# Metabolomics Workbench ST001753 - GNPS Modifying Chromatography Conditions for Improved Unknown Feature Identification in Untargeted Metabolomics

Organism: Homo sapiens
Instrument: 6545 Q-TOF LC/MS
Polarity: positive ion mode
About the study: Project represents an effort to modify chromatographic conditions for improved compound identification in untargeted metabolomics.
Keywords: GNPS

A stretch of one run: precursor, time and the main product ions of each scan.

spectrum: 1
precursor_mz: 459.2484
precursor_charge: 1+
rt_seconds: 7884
MZ: [45.0452, 59.0604, 119.0870, 133.0844, 135.0792, 137.0560, 183.1157, 241.2271, 269.1315, 271.0921, 363.3011, 371.2020, 385.1728, 387.1227, 402.1848, 407.1821]
abundance: [100, 11, 16, 10, 17, 3, 18, 12, 8, 4, 10, 3, 8, 3, 5, 13]

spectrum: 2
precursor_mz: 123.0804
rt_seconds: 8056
MZ: [41.0401, 42.0346, 43.0189, 43.0543, 53.0369, 54.0330, 55.0536, 67.0536, 79.0543, 81.0692, 93.0710, 95.0470, 95.0622, 95.0863, 105.0693, 108.0570, 121.0363, 123.0830]
abundance: [5, 5, 29, 24, 15, 12, 16, 29, 50, 55, 5, 9, 12, 6, 6, 7, 6, 100]

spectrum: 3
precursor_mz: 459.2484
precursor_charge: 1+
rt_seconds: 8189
MZ: [45.0449, 59.0601, 80.9493, 89.0594, 119.0834, 121.0511, 122.0511, 197.0734]
abundance: [100, 32, 4, 4, 10, 10, 4, 6]

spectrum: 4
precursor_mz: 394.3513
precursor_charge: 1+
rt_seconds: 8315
MZ: [45.0319, 45.0446, 63.0417, 89.0593, 95.0813, 133.0593, 133.0850, 161.1186, 195.1232, 196.1175, 289.2101, 295.2027, 301.2827, 308.0314, 361.2706, 366.3351]
abundance: [18, 21, 5, 100, 4, 3, 21, 17, 70, 4, 8, 5, 4, 15, 12, 6]

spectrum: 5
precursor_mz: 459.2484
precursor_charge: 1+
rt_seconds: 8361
MZ: [45.0456, 46.0494, 74.0997, 89.0581, 99.0317, 119.0841, 135.0791, 163.0693, 165.0889, 177.1086, 270.0414, 341.2697, 347.1774, 377.2639]
abundance: [100, 10, 5, 6, 4, 58, 5, 4, 6, 3, 5, 12, 7, 7]

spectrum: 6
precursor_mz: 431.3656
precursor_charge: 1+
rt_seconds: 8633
MZ: [45.0344, 45.0454, 59.0606, 99.0397, 111.0436, 119.0846, 129.0527, 135.0765, 185.1481, 189.0871]
abundance: [18, 100, 4, 7, 9, 18, 5, 3, 4, 9]

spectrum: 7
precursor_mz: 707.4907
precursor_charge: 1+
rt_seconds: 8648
MZ: [45.0452, 60.0629, 122.0957, 541.2669, 663.4554, 664.4556, 671.1995, 691.7222, 707.4903]
abundance: [100, 5, 15, 6, 20, 7, 3, 4, 47]
